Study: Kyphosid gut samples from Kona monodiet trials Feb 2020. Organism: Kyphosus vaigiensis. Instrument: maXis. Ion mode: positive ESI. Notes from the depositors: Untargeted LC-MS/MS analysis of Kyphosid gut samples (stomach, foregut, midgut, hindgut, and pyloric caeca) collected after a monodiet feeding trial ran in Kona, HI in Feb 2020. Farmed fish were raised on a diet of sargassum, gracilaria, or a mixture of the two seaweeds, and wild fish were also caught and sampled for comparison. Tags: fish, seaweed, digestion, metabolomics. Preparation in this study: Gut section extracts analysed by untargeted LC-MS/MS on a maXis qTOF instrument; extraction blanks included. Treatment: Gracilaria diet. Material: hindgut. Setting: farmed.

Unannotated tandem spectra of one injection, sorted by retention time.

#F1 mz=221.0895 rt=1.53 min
84.0718 6, 86.0875 9, 110.0624 5, 120.0727 12, 130.0583 100, 131.0606 7, 132.0377 64, 132.0960 4
157.0707 27, 158.0551 87, 159.0586 6, 175.0817 18

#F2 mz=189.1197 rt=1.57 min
84.0724 15, 86.0874 100, 118.9343 4, 132.0957 21, 143.1129 6, 170.0235 4

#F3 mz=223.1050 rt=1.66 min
103.0464 16, 104.0501 3, 110.0629 3, 120.0737 100, 121.0773 9, 130.0597 7, 132.0370 21, 157.0693 9
158.0544 16

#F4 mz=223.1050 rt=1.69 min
84.0710 5, 93.0601 6, 103.0474 20, 120.0737 100, 121.0769 8, 130.0594 8, 132.0375 6, 157.0715 4
158.0551 12

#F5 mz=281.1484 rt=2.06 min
91.0457 29, 110.0629 5, 116.0635 15, 119.0434 20, 120.0721 4, 136.0700 100, 137.0731 8, 201.0424 6

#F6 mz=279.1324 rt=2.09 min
84.0707 2, 91.0454 28, 107.0408 3, 116.0630 28, 119.0421 22, 136.0695 100, 137.0714 9, 147.0390 3
165.0506 3

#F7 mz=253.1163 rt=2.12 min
84.0711 5, 86.0864 6, 93.0610 4, 103.0465 10, 120.0742 100, 121.0783 8, 131.0421 6, 144.0746 4
162.0856 5, 166.0816 19

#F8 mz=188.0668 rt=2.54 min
84.0708 8, 91.0455 23, 115.0472 39, 117.0519 13, 118.0579 100, 118.9597 6, 119.0613 5, 124.0034 6
142.0597 31, 143.0676 75, 144.0724 27, 146.0547 25, 170.0582 6

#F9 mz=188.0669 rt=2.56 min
84.0704 2, 84.9490 2, 91.0451 21, 115.0470 39, 116.0509 6, 117.0506 17, 118.0583 100, 119.0595 3
128.0417 4, 136.9522 3, 140.0439 4, 142.0595 25, 143.0669 76, 144.0737 25, 145.0771 3, 146.0547 32
147.0560 5, 170.0573 5, 188.0681 3

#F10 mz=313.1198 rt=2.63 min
91.0459 5, 118.0574 6, 119.0415 17, 136.0699 100, 137.0721 11

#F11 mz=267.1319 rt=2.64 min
91.0450 5, 103.0458 6, 110.0633 5, 120.0739 100, 131.0423 4, 146.0550 10, 149.0551 5, 166.0808 17

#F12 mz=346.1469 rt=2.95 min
84.0714 2, 91.0452 17, 107.0419 4, 110.0642 3, 116.0618 7, 118.0583 3, 119.0417 16, 129.0958 3
132.0949 3, 136.0695 100, 136.1293 2, 137.0721 11, 138.0822 3, 143.1126 2, 157.0910 2, 162.0508 4
165.0521 3, 173.1261 3, 188.0894 3, 201.1219 2

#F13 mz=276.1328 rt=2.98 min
84.0344 7, 84.0716 9, 86.0884 12, 110.0640 11, 120.0739 8, 127.0813 7, 129.0947 6, 130.0589 12
130.0803 8, 132.0750 63, 133.0774 5, 136.0697 18, 142.0590 17, 143.0674 5, 144.0755 39, 157.1286 6
159.0868 100, 160.0719 5, 160.0918 10, 170.0560 37, 171.0634 6, 175.1146 7, 217.0933 4, 259.1059 8

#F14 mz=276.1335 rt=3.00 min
85.0743 5, 86.0858 13, 99.0474 5, 105.0603 4, 110.0632 10, 112.0800 5, 115.0464 10, 116.0617 6
117.0513 11, 120.0744 14, 129.0950 8, 130.0603 14, 130.0812 6, 131.0634 6, 132.0749 39, 133.0791 6
136.0702 12, 142.0606 10, 144.0755 44, 145.0772 10, 147.1039 4, 157.1274 4, 159.0858 100, 160.0901 6
170.0560 17, 175.1127 5, 213.0960 4

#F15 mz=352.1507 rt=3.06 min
84.0367 5, 84.0732 6, 86.0884 10, 91.0446 4, 102.0452 5, 103.0463 8, 110.0636 10, 119.0436 4
120.0737 100, 124.0308 5, 129.0956 11, 130.0603 14, 136.0703 33, 137.0714 5, 147.1097 9, 172.0707 5
175.0822 16, 190.0806 10, 195.1111 4, 205.0730 5, 217.0933 4, 235.1045 25, 236.1083 6, 258.1465 6

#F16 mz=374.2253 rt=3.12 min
84.0355 14, 84.0717 15, 86.0870 100, 87.0902 8, 116.0625 12, 129.0959 16, 130.0433 38, 130.0831 6
133.0539 8, 136.0723 15, 143.1124 14, 147.0710 24, 147.1049 10, 148.0535 10, 148.0734 8, 158.0895 7
167.0765 10, 171.1433 13, 172.1134 7, 173.1246 9, 199.1765 40, 209.0899 6, 213.0826 9, 227.1704 8
229.1125 7, 260.1548 11, 261.1442 9, 286.1397 7

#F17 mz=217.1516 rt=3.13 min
84.0703 9, 86.0872 100, 87.0880 4, 103.0464 15, 104.0626 5, 110.0629 7, 120.0735 26

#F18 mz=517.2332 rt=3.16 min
86.0883 6, 102.0461 4, 116.0636 4, 136.0554 4, 136.0708 5, 157.0904 3, 171.1081 4, 173.1238 4
183.1094 100, 184.1104 8, 186.0827 5, 187.1059 5, 200.0986 3, 201.0820 6, 201.1208 5, 211.1056 11
215.0967 4, 227.1042 8, 228.1307 5, 229.1138 8, 242.1501 4, 299.1693 5, 312.1546 95, 313.1565 23
314.1560 4, 340.1503 41, 341.1545 9, 455.2131 9

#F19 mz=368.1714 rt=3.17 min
84.0353 9, 84.0714 11, 86.0875 16, 102.0486 6, 110.0633 33, 120.0735 100, 121.0775 8, 129.0970 16
130.0432 6, 130.0790 11, 136.0697 89, 139.0462 6, 141.0958 6, 147.1071 17, 155.0765 6, 156.0719 11
159.0542 7, 166.0800 6, 174.0725 7, 175.1143 8, 178.1280 11, 186.0865 5, 187.1371 7, 201.0850 16
223.1056 22, 223.1542 12, 249.1209 15, 261.1245 6

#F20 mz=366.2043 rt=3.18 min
84.0349 17, 84.0719 10, 86.0875 34, 87.0895 7, 90.0450 8, 102.0474 9, 104.0449 13, 110.0632 38
114.0515 6, 120.0735 100, 121.0770 11, 129.0960 16, 136.0690 59, 137.0715 10, 147.1072 8, 159.0532 13
171.0727 27, 172.1113 29, 178.0828 9, 183.1086 6, 201.0829 21, 217.1336 32, 219.0741 9, 223.1070 16
223.1512 16, 249.1207 11, 251.1492 11, 260.1984 6

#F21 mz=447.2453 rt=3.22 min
86.0875 44, 87.0466 6, 101.0638 7, 104.0448 8, 110.0646 7, 116.0624 10, 120.0717 8, 128.1015 8
129.0958 17, 136.0694 11, 143.1139 7, 147.1075 7, 148.0568 16, 155.1113 6, 159.0724 17, 173.1243 100
174.1257 8, 183.1101 7, 187.0677 7, 187.1042 10, 187.1400 7, 197.1251 8, 200.1354 15, 201.1192 40
215.1361 6, 217.1329 8, 247.1267 34, 306.1331 6

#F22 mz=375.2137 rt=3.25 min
84.0710 7, 86.0873 35, 102.0465 8, 110.0622 4, 116.0632 12, 120.0735 25, 127.0336 8, 128.1010 8
129.0959 9, 130.0819 5, 136.0698 31, 143.1141 5, 147.1070 6, 148.0555 6, 159.0834 6, 159.1063 5
173.1227 4, 175.0822 5, 175.1166 4, 188.0663 4, 196.0563 15, 199.1768 13, 212.1254 17, 217.0951 13
230.1365 100, 231.1393 9, 235.1402 7, 258.1417 5

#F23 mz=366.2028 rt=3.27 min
84.0357 12, 84.0732 7, 86.0872 27, 103.0468 6, 104.0445 14, 110.0639 37, 120.0739 100, 127.0454 7
127.0797 6, 129.0961 19, 130.0791 21, 136.0696 89, 137.0741 9, 147.1073 10, 156.0710 7, 164.0894 6
173.1252 7, 175.1077 6, 178.1311 12, 181.0938 6, 187.1030 11, 201.0660 8, 201.1192 9, 219.0748 8
219.1447 15, 223.1528 16, 249.1569 8, 267.1363 6

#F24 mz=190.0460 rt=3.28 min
89.0301 5, 116.0414 32, 143.0678 4, 144.0383 36, 145.0406 3, 162.0503 100, 163.0535 6

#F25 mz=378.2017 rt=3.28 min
84.0707 7, 86.0876 15, 101.0990 3, 110.0632 12, 116.0631 27, 117.0656 3, 119.0416 4, 120.0742 23
129.0956 9, 130.0806 3, 136.0699 100, 137.0728 11, 170.0597 5, 171.0724 5, 172.0722 4, 173.1236 5
183.1116 6, 190.1158 4, 196.0558 9, 197.0662 6, 197.1309 4, 198.1191 3, 215.1350 4, 217.0936 8
230.1354 4, 235.1421 24, 245.0899 4, 262.1111 4

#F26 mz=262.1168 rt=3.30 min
84.0711 7, 85.0297 3, 86.0861 5, 93.0610 2, 103.0453 10, 104.0447 3, 110.0635 3, 118.0576 8
120.0738 100, 121.0780 3, 129.0963 3, 130.0599 10, 131.0621 2, 132.0738 10, 136.0706 3, 142.0593 4
144.0748 9, 146.0549 30, 147.0580 4, 147.1054 2, 154.0578 2, 156.0674 3, 158.0826 2, 159.0863 7
170.0551 11, 171.0878 5, 188.0674 37, 189.0691 3

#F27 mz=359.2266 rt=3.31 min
84.0348 37, 84.0712 17, 86.0877 100, 87.0916 17, 101.0628 16, 110.0632 23, 116.0632 32, 120.0737 13
129.0594 43, 129.0954 37, 136.0703 12, 141.0610 11, 143.1118 26, 147.1071 23, 152.1013 18, 156.0723 13
157.1283 20, 169.1292 23, 171.1070 20, 175.1109 12, 182.1225 12, 196.1395 61, 197.1248 50, 199.1763 19
200.1353 16, 201.1189 16, 214.1529 19, 215.1344 23

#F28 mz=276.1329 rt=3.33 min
84.0714 2, 86.0871 2, 110.0636 3, 116.0630 2, 118.0590 9, 120.0752 8, 129.0958 3, 130.0593 5
132.0745 8, 136.0692 3, 142.0611 3, 143.0667 2, 144.0745 12, 145.0780 2, 146.0541 60, 147.0580 7
148.0605 1, 156.0734 1, 158.0835 3, 159.0876 12, 168.0779 1, 169.0695 1, 170.0554 8, 171.0577 2
185.1033 1, 188.0667 100, 189.0697 11, 205.0965 7

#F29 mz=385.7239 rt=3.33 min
84.0351 7, 84.0721 13, 86.0871 73, 102.0475 6, 110.0648 13, 116.0623 17, 120.0743 22, 129.0954 47
130.0797 14, 136.0701 21, 143.1097 8, 147.1075 57, 157.1291 56, 169.0940 7, 173.0509 21, 173.1246 14
177.0847 10, 183.1122 6, 185.1261 8, 185.1609 13, 187.1034 10, 215.0998 29, 226.1535 13, 244.0898 10
244.1629 100, 245.1671 9, 272.1229 35, 372.2247 11

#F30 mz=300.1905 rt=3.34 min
84.0352 4, 84.0707 13, 86.0874 100, 87.0900 8, 110.0640 18, 116.0630 63, 120.0748 7, 128.1013 4
129.0965 13, 136.0686 10, 141.0971 3, 147.0758 5, 147.1071 13, 155.1160 3, 156.0712 9, 157.0714 6
157.1282 52, 158.0860 3, 159.0764 4, 166.0831 4, 175.1146 11, 183.1073 3, 185.0964 4, 197.1259 6
201.1195 4, 239.1079 4
